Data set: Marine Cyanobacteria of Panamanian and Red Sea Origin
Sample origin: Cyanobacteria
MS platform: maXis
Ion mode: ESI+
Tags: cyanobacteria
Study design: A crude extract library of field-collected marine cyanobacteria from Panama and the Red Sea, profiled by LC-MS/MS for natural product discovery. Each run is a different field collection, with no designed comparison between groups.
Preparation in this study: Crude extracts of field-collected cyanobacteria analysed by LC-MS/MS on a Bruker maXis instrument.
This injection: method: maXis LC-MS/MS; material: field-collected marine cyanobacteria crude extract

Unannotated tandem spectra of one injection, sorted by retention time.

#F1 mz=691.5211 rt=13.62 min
146.1191=353 253.0917=73 316.1583=60 449.2466=72 465.2469=148 466.2594=65 467.2607=247 468.2693=62 549.4821=154 550.4753=65 577.3719=228 578.3733=139 579.3843=718 580.3810=290 581.3917=60 687.6373=65 688.4677=72 688.5275=83 688.6393=67 689.4941=999 689.5874=125 689.6489=69

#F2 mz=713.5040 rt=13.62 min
133.1025=51 162.1029=36 175.0635=52 265.1461=44 291.1957=42 335.2639=49 385.1896=70 488.2735=40 541.4229=128 542.4198=36 599.4487=44 613.2365=49 627.4561=372 628.4539=45 628.4871=88 629.4620=57 709.6195=53 710.6291=32 711.7620=56 713.4957=999

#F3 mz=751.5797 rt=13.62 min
117.0755=542 201.0782=570 271.2410=588 274.1870=551 396.1937=364 466.3691=532 469.2938=364 469.3209=560 470.3140=429 515.3781=691 651.6230=532 709.3873=457 709.5400=439 747.5225=392 748.5244=738 749.5181=999 749.6559=644

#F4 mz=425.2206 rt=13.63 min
286.2519=742 300.2737=813 301.2880=656 302.2758=557 312.2859=871 318.0586=828 405.4030=813 422.1979=600 423.2027=999

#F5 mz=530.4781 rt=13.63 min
118.1258=412 348.2624=310 376.3033=419 386.3420=258 467.3354=464 468.3488=271 469.3348=245 484.4477=393 527.3986=980 527.4424=671 527.5423=438 528.4041=999 528.4675=258

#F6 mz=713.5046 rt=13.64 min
128.0688=335 128.1092=186 172.1080=320 189.1311=201 314.1392=215 476.1828=277 488.2616=349 524.4062=225 541.4164=382 542.4241=282 559.4778=277 627.4628=894 628.4662=999 629.4725=291 657.4937=186 711.5985=249

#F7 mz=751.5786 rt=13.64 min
264.2570=34 431.2439=39 469.3095=73 645.4572=34 709.4003=44 711.3820=34 730.6747=30 747.5065=62 748.5256=51 748.6381=54 749.5184=73 749.6593=32 749.7806=30 751.5691=999

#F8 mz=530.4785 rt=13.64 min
62.0128=76 169.0766=113 170.0865=74 171.0917=63 171.1113=79 310.3139=52 345.2126=51 362.2749=63 376.2964=49 527.3963=240 528.3969=73 528.4380=93 528.5411=122 528.8430=75 530.4714=999

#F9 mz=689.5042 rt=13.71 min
75.9827=25 207.2110=25 285.2217=27 335.1085=25 392.2744=25 403.2443=48 421.2374=32 447.2413=37 465.2464=270 466.2487=73 467.2623=53 521.3080=29 522.3250=25 533.3812=72 577.3717=358 578.3790=205 579.3827=141 580.3922=44 615.4227=28 685.9123=36 687.4619=54 689.4985=999

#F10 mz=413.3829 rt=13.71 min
97.0633=91 109.0649=242 118.8906=59 128.0535=61 133.1006=47 135.1137=70 149.1336=69 159.1146=88 161.1347=46 203.1742=61 413.3786=999

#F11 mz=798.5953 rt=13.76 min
286.8567=552 381.2173=421 486.8385=526 574.3350=728 686.4606=999 687.4596=508 795.1004=500 795.5988=832 796.4300=543 796.5346=421 796.6045=464 796.6846=719 796.7283=614

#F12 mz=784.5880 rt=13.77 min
205.0876=77 223.0948=86 233.0773=185 251.0909=176 261.0756=80 269.1026=96 279.0872=999 289.1454=77 293.1643=64 297.0980=395 335.1577=62 505.2783=148 565.2974=63 595.4208=119 617.4024=136 674.4622=54 677.4366=60 707.5530=58 729.5173=149 781.5290=61 782.6066=56 782.7580=57

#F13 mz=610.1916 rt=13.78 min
149.0429=148 161.1307=121 221.0824=266 239.0946=462 249.1823=462 250.1837=125 267.0008=189 267.9962=182 268.9753=144 281.0518=383 285.0123=234 286.0057=126 299.0605=380 300.0608=193 344.9806=150 355.0678=999 356.0707=377 357.0637=463 400.9823=242 419.9917=203 489.0643=117 577.1191=273

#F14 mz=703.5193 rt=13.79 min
242.1288=135 279.0793=126 297.0876=94 367.1315=147 416.2851=133 461.2334=92 479.2582=409 480.2803=165 520.3564=99 591.3856=999 592.3806=547 593.3900=119 604.5627=133 686.6780=110 699.6009=152 700.5250=99 700.5866=140 701.0196=90 701.5339=103 701.6094=154

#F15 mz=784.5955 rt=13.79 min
159.0781=101 187.0764=99 205.0825=135 207.1076=127 215.0657=190 233.0807=241 237.1078=78 251.0919=241 261.0753=114 279.0851=999 297.0954=424 353.1511=95 426.2079=76 505.2731=153 595.4088=83 617.4091=171 677.4142=100 707.5270=76 729.5231=227 781.5056=94 782.6464=106 784.5850=135

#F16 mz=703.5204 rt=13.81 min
286.1433=15 337.8724=10 349.1276=9 367.1422=19 368.1303=15 461.2492=36 462.2639=12 479.2591=106 480.2654=27 481.2704=13 517.3152=14 518.3158=11 591.3865=389 591.4799=13 592.3039=10 592.3889=108 593.3945=29 645.4973=10 647.4469=14 700.5616=9 701.4796=12 703.5107=999

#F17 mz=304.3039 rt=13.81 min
91.0550=62 91.0771=69 122.0940=45 172.1130=67 212.2368=189 236.7841=65 302.1653=46 304.3019=999

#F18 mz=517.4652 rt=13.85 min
130.1594=21 460.3586=27 514.4202=17 515.3555=69 515.4424=13 517.4610=999

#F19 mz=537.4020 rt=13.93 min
221.1358=13 261.1276=18 467.5553=20 516.3990=22 534.3198=14 537.3950=999

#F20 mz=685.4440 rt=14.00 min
188.2324=999 327.1807=920 553.3329=650 609.3778=698 664.4549=904 665.4855=634 683.4368=650

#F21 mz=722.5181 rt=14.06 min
439.2052=35 495.2653=134 551.3313=86 663.4554=127 664.4565=79 665.4589=22 685.4381=999 686.4402=298 687.4423=21

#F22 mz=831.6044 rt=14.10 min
139.1471=85 170.0972=145 172.1154=65 175.1254=106 355.0724=121 359.2583=80 487.8287=86 519.4678=83 552.2841=58 589.3387=94 590.3355=75 607.3394=82 656.5945=82 701.4709=99 719.4712=196 720.5191=97 828.5833=86 828.6523=100 828.7301=87 829.4579=68 830.0737=69 831.5963=999

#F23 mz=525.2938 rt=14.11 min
217.1290=58 287.1444=62 377.1628=58 522.4846=130 522.5931=68 523.2690=339 523.3865=49 523.4492=177 523.6088=78 525.2877=999

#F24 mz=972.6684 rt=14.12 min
226.1349=62 376.2066=125 532.3404=90 533.3376=82 537.2469=482 538.2511=194 563.2466=71 575.2167=62 576.3383=69 578.2690=121 590.3503=80 608.2554=84 609.2717=75 649.3639=197 650.3716=300 695.3664=64 815.5437=222 816.5481=160 885.5374=74 928.6516=65 929.6714=75 972.6635=999

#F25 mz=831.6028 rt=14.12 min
159.1139=63 173.0709=52 223.0768=84 386.2113=70 391.2598=47 477.2104=66 495.2333=84 585.4368=53 589.3441=63 590.3351=51 607.3406=100 701.4486=70 702.4454=99 719.4785=96 720.4564=180 827.6274=78 827.7496=80 829.5693=49 829.6365=52 829.7616=48 831.5934=999

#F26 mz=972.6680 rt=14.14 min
226.9468=66 376.2009=140 532.3373=178 537.2472=289 538.2520=255 539.2563=64 545.3019=79 590.3413=99 591.3405=65 618.3364=74 649.3634=114 650.3585=219 651.3354=76 651.3748=166 815.5472=146 815.6326=77 816.5475=158 868.6616=104 885.5524=66 928.6563=76 929.6774=98 972.6545=999

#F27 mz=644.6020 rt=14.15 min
439.1540=430 570.3018=450 641.3348=930 641.5187=619 641.5585=420 642.3390=959 642.5012=999 642.5669=400

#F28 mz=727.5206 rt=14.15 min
302.1769=44 487.3327=38 608.3948=42 641.4738=164 642.4772=73 684.9562=43 685.4330=999 686.4357=609 686.5510=31 687.4332=86 688.4396=45 689.4431=34 723.6271=32 724.5418=42 725.6221=53 727.5102=422
